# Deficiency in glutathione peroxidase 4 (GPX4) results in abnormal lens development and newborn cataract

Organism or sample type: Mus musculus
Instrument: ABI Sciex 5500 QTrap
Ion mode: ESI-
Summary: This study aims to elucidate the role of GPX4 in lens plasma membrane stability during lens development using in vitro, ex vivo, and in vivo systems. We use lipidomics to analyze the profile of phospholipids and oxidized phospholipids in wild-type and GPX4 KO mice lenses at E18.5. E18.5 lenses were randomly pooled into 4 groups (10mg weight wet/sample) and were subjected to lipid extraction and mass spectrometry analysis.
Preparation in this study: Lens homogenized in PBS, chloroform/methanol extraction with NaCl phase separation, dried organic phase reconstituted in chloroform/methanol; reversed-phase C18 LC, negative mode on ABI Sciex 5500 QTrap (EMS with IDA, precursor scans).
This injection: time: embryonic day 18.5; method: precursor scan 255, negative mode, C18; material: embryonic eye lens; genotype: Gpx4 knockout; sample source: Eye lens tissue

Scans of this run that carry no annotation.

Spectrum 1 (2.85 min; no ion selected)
301.2; 21
338.9; 13
358.4; 26
380.0; 9
409.7; 11
452.2; 9
499.2; 9
532.6; 13
540.4; 100
564.4; 26

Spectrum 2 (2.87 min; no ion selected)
314.3; 10
322.9; 15
358.2; 11
393.5; 2
402.3; 39
427.8; 5
480.0; 37
491.7; 4
502.6; 7
540.4; 100
678.2; 5

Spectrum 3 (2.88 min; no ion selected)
322.4; 28
340.5; 31
359.7; 8
382.6; 17
404.8; 22
471.6; 28
480.2; 22
490.9; 53
499.8; 33
519.0; 11
540.2; 100
548.0; 42
574.3; 8

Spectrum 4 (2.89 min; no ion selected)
302.4; 12
313.4; 16
319.5; 3
333.4; 8
339.1; 20
359.1; 31
379.8; 9
384.5; 3
397.3; 16
424.3; 12
443.4; 8
475.5; 3
480.2; 24
490.4; 13
506.3; 19
526.3; 4
532.7; 4
540.5; 100

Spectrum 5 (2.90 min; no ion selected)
302.7; 6
324.0; 36
335.4; 48
340.7; 12
371.2; 16
378.3; 36
385.0; 10
388.5; 18
394.5; 8
399.4; 12
473.2; 10
492.8; 14
531.8; 72
540.2; 100

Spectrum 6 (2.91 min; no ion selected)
342.0; 7
359.6; 21
376.8; 18
404.7; 16
415.0; 27
451.0; 3
480.8; 3
491.2; 3
532.4; 5
540.3; 100
576.6; 6
594.0; 3
818.7; 7

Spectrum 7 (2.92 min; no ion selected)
320.8; 11
331.0; 5
336.0; 5
342.0; 16
358.7; 18
398.4; 27
406.4; 14
419.4; 39
437.0; 28
451.6; 42
470.0; 12
480.2; 14
531.5; 39
540.3; 100

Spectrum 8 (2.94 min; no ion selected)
313.4; 20
323.4; 8
330.6; 12
359.2; 40
371.2; 13
392.0; 7
404.7; 47
424.8; 13
479.9; 38
540.7; 100
646.2; 13

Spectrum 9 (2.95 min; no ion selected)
324.0; 15
359.2; 74
379.2; 74
398.8; 15
404.6; 22
424.9; 93
461.2; 37
480.4; 19
510.7; 52
540.8; 100
562.0; 67

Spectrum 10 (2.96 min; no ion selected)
302.6; 19
315.1; 24
322.4; 16
332.0; 34
358.7; 52
406.6; 10
438.0; 15
489.4; 10
540.7; 100

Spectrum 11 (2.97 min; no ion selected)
315.1; 12
341.0; 23
358.5; 44
364.6; 9
393.3; 9
397.8; 14
418.8; 6
430.0; 9
435.2; 12
442.6; 8
465.5; 9
480.1; 42
523.2; 12
531.6; 11
540.4; 100
741.2; 6

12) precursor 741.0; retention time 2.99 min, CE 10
307.0; 23
311.0; 20
361.0; 20
368.9; 28
377.0; 30
381.0; 21
385.0; 24
393.0; 23
401.0; 21
424.9; 21
431.0; 24
435.0; 21
440.9; 44
456.9; 46
465.1; 23
477.0; 28
490.9; 30
492.9; 30
494.9; 24
506.9; 24
511.0; 55
513.0; 24
516.9; 46
534.9; 21
536.9; 82
541.0; 21
552.9; 44
556.9; 79
577.1; 54
580.9; 31
594.8; 34
598.8; 28
600.9; 41
680.9; 21
720.8; 46
740.9; 100

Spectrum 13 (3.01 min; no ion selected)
304.5; 46
333.9; 21
343.6; 18
368.0; 28
397.1; 35
426.4; 18
443.5; 4
466.0; 7
480.0; 53
531.9; 18
540.0; 100
660.7; 5
794.5; 7

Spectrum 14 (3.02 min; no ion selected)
302.0; 42
317.3; 18
322.6; 18
399.2; 15
424.2; 30
480.4; 36
540.6; 100

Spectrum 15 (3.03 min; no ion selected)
314.7; 7
338.5; 10
358.8; 34
402.5; 5
411.6; 17
418.8; 12
431.0; 59
446.0; 20
452.5; 5
480.1; 27
489.7; 68
500.5; 5
523.5; 15
540.4; 100
693.9; 29

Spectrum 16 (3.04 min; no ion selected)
302.3; 9
315.4; 18
339.2; 21
358.2; 12
385.2; 36
403.6; 55
443.0; 45
472.1; 18
480.3; 18
491.1; 58
540.3; 100

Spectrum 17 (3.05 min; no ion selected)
321.8; 20
327.7; 6
337.8; 37
360.6; 22
397.6; 44
405.2; 33
415.2; 7
420.9; 26
425.0; 44
455.0; 39
480.3; 17
540.2; 100
555.3; 6
578.2; 15
776.3; 6

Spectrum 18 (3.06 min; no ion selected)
336.6; 100
358.9; 10
382.6; 10
398.2; 16
435.4; 10
445.7; 5
451.5; 6
482.0; 6
540.5; 97
633.2; 8
918.2; 6

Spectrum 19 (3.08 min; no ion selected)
301.0; 11
359.1; 9
362.4; 14
398.7; 8
422.0; 32
447.6; 14
480.6; 9
490.0; 12
511.4; 14
531.9; 38
540.6; 100
613.5; 22
642.7; 4

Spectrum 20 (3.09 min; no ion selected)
322.0; 67
334.8; 17
362.9; 43
386.6; 29
418.5; 10
424.0; 19
452.0; 71
480.2; 21
511.5; 5
531.0; 38
540.3; 100
610.2; 10

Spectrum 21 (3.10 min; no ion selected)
356.9; 38
402.0; 20
427.8; 11
431.5; 4
449.6; 7
481.0; 17
524.2; 7
540.7; 100

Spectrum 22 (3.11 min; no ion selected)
357.8; 56
418.8; 52
446.5; 3
453.6; 8
480.2; 36
533.7; 23
540.6; 100

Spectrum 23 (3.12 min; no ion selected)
302.3; 31
321.1; 49
340.4; 22
358.2; 100
380.0; 47
398.8; 11
437.6; 20
451.4; 11
493.3; 42
540.3; 56
964.3; 31

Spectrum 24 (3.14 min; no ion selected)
300.2; 15
323.5; 4
353.4; 11
358.9; 44
378.8; 9
390.1; 33
398.7; 11
403.4; 18
408.8; 15
432.4; 18
446.0; 7
453.0; 7
480.4; 20
531.6; 27
540.2; 100

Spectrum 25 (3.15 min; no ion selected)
304.3; 22
314.7; 9
342.7; 5
359.0; 42
405.5; 35
418.4; 8
480.0; 46
540.4; 100

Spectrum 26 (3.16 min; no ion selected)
315.4; 32
358.6; 41
423.5; 100
480.1; 65
512.4; 16
531.8; 11
540.2; 92
705.0; 41

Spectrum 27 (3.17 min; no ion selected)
340.2; 7
358.6; 8
373.0; 20
376.0; 7
383.6; 8
418.9; 37
428.3; 15
453.4; 8
471.2; 7
514.7; 5
532.5; 41
540.4; 100

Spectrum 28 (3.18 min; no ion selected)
314.9; 42
342.0; 17
358.9; 25
387.0; 38
398.5; 27
410.5; 4
444.5; 4
459.2; 21
466.5; 8
480.8; 31
492.0; 25
512.2; 21
532.5; 4
540.5; 100
574.4; 35
606.7; 12
644.0; 8

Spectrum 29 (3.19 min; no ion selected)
359.2; 47
427.7; 7
466.0; 9
480.4; 21
532.2; 9
540.2; 100

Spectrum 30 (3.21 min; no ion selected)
339.3; 19
359.1; 27
398.8; 28
418.4; 14
480.8; 8
520.5; 28
540.1; 100

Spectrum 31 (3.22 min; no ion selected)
322.0; 19
338.5; 3
359.3; 44
375.2; 14
379.1; 20
400.6; 8
428.2; 15
445.7; 42
451.2; 12
455.2; 14
480.5; 7
527.6; 12
540.2; 100
572.2; 14
904.0; 20

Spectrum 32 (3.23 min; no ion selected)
318.7; 4
322.9; 10
334.5; 3
338.3; 13
342.8; 15
359.1; 36
392.0; 18
398.9; 10
403.7; 66
423.7; 48
443.0; 6
451.5; 6
466.2; 18
480.2; 10
492.3; 9
540.3; 100

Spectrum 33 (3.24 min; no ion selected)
314.3; 3
334.5; 4
338.3; 6
358.0; 7
422.6; 22
446.0; 22
480.2; 15
532.0; 14
540.4; 100

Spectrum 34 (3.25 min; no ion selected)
301.4; 13
322.0; 9
358.4; 85
411.0; 19
418.7; 6
460.0; 38
473.6; 11
480.2; 21
491.8; 9
521.4; 13
532.4; 13
540.2; 100

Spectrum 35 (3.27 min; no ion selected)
339.0; 33
359.2; 27
377.2; 6
463.2; 12
471.0; 15
480.4; 37
540.2; 100

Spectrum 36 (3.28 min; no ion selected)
322.1; 14
360.9; 10
384.2; 5
430.0; 8
443.3; 3
452.0; 19
487.1; 16
540.2; 100
603.1; 9

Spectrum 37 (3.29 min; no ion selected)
304.7; 34
314.0; 15
323.0; 34
336.3; 6
357.7; 43
386.9; 49
418.3; 23
453.6; 9
480.0; 34
540.6; 100
559.2; 28

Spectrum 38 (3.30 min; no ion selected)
321.7; 6
338.2; 20
351.0; 20
389.0; 18
414.8; 29
445.8; 22
480.3; 6
514.0; 16
532.3; 6
540.4; 100
591.3; 6

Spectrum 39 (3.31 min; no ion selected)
312.0; 9
319.4; 28
339.4; 28
358.8; 16
374.3; 7
378.1; 14
404.3; 12
428.7; 33
491.8; 23
540.4; 100
577.0; 35

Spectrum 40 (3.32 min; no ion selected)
334.3; 12
362.0; 16
399.1; 31
426.5; 49
436.6; 12
454.9; 24
480.1; 22
540.2; 100
774.5; 8
